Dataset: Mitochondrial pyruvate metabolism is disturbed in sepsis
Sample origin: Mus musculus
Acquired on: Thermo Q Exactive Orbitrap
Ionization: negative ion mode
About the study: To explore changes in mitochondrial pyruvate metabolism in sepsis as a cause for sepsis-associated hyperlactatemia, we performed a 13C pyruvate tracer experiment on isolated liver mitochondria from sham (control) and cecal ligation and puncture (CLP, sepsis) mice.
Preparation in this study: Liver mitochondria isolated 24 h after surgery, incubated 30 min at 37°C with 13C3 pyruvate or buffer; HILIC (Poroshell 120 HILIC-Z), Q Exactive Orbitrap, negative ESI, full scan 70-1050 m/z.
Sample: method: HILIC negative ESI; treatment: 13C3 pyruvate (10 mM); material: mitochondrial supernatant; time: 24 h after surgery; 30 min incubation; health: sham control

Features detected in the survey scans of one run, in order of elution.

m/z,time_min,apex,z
454.353,31.23,6.1e5,-
415.352,31.23,5.1e5,-
472.375,31.27,4.1e5,-
212.080,31.28,4.0e5,-
440.320,31.28,3.5e5,-
425.337,31.29,2.4e6,-
269.259,31.29,6.8e5,-
447.343,31.29,5.1e5,-
147.030,31.29,3.2e5,-
267.243,31.31,2.7e6,1
341.279,31.31,8.1e5,-
373.305,31.31,4.8e5,-
425.345,31.31,3.0e5,-
387.321,31.32,7.1e6,1
339.299,31.32,2.4e6,-
556.433,31.32,1.2e6,-
426.340,31.32,5.9e5,-
445.364,31.32,4.2e5,-
436.353,31.32,3.6e5,-
357.310,31.33,3.4e5,-
279.232,31.34,9.3e6,-
493.364,31.34,1.5e6,1
532.388,31.35,4.8e5,-
170.118,31.36,3.7e6,-
327.300,31.36,7.6e5,-
340.303,31.36,5.2e5,-
381.310,31.36,3.6e5,-
280.235,31.37,1.9e6,-
443.348,31.38,9.7e5,-
411.321,31.38,7.7e5,1
337.284,31.39,2.9e6,-
557.437,31.39,4.0e5,-
171.122,31.39,3.9e5,-
468.352,31.39,3.5e5,-
196.170,31.40,6.0e5,-
408.310,31.40,3.5e5,-
467.348,31.41,1.2e6,-
462.333,31.42,9.4e5,1
212.080,31.42,4.4e5,-
402.311,31.43,7.4e5,-
212.070,31.44,7.9e5,-
469.437,31.45,7.5e5,1
212.069,31.46,5.3e5,-
311.294,31.46,3.3e5,-
130.944,31.49,9.5e6,-
326.268,31.49,3.1e6,-
369.274,31.49,8.2e5,-
818.587,31.50,1.5e6,-
338.287,31.50,6.9e5,-
319.274,31.50,3.3e5,-
403.316,31.51,3.3e5,-
457.363,31.53,3.5e6,1
386.289,31.53,2.1e6,1
327.271,31.53,6.8e5,-
433.319,31.53,4.5e5,-
430.364,31.54,6.8e5,-
540.401,31.54,3.5e5,-
469.364,31.55,2.8e6,-
267.232,31.56,3.9e5,-
283.238,31.57,1.1e6,1
130.944,31.58,1.0e7,-
414.313,31.58,7.8e5,-
470.367,31.59,8.0e5,-
525.427,31.59,3.2e5,-
465.405,31.59,3.0e5,-
379.339,31.60,1.7e6,-
578.490,31.60,5.6e5,-
424.342,31.61,1.8e6,-
388.305,31.61,3.5e5,-
367.295,31.61,3.1e5,-
147.030,31.63,3.2e5,-
255.232,31.64,7.1e6,-
354.310,31.64,4.4e5,-
481.400,31.65,1.2e6,-
425.345,31.65,5.1e5,-
509.359,31.65,3.7e5,-
378.336,31.66,6.7e6,-
459.379,31.66,1.3e6,1
414.332,31.66,7.1e5,-
410.326,31.66,3.2e5,-
455.384,31.68,7.7e6,1
826.557,31.68,4.4e5,-
413.289,31.68,3.5e5,-
695.311,31.69,1.7e6,1
742.538,31.70,5.5e5,-
238.217,31.71,7.8e5,-
314.268,31.71,4.0e5,-
500.406,31.71,3.7e5,-
147.030,31.71,3.1e5,-
220.206,31.72,4.8e5,-
483.416,31.73,5.1e5,-
431.340,31.73,3.3e5,-
457.391,31.73,3.2e5,-
470.396,31.75,4.5e5,-
768.543,31.75,3.4e5,-
255.221,31.76,4.0e5,-
447.343,31.76,3.8e5,-
634.577,31.77,8.0e5,-
355.294,31.79,4.9e6,1
839.561,31.79,4.3e5,-
